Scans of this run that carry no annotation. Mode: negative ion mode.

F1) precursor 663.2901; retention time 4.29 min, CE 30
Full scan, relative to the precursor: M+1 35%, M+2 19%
663.2900/100
435.2579/6
435.2401/14
171.0080/10

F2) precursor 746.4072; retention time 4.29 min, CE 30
746.4069/100

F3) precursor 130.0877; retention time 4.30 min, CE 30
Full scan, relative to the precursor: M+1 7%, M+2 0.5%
130.0859/100
44.9995/20

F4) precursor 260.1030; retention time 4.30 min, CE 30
147.0499/100
99.0070/55
59.0138/32

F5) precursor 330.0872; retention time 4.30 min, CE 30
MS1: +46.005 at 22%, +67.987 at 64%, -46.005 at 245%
213.1287/100
198.9921/64
88.0377/43

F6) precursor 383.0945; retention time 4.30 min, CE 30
298.9887/25
266.1456/8
201.0307/41
159.0145/100
114.0521/21
59.0138/6

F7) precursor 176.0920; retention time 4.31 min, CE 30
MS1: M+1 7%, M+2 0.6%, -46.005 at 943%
59.0152/100

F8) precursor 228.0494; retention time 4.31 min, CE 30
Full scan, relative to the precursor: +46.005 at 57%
130.0865/100

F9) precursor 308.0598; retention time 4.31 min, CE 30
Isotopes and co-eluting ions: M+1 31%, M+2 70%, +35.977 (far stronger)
230.0333/44
130.0880/100
129.0170/66

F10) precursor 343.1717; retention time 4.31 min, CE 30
201.0244/100
157.0334/17
130.0859/6
59.0146/31

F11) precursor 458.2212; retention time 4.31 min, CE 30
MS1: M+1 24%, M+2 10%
458.2185/29
428.2123/100
396.2586/11
200.1053/18
186.1223/7
130.0879/4
125.0394/2

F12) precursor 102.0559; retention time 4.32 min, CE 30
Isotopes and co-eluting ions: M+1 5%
42.0011/100

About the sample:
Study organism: Galaxea fascicularis, Clavularia inflata
Acquired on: ABI Sciex 6600 TripleTOF
Preparation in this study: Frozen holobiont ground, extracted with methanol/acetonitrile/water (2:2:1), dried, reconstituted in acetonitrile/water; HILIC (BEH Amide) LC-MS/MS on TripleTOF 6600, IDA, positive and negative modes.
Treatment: control (27 °C)
Time: 72 h
Method: HILIC, negative mode
Material: whole coral holobiont
Run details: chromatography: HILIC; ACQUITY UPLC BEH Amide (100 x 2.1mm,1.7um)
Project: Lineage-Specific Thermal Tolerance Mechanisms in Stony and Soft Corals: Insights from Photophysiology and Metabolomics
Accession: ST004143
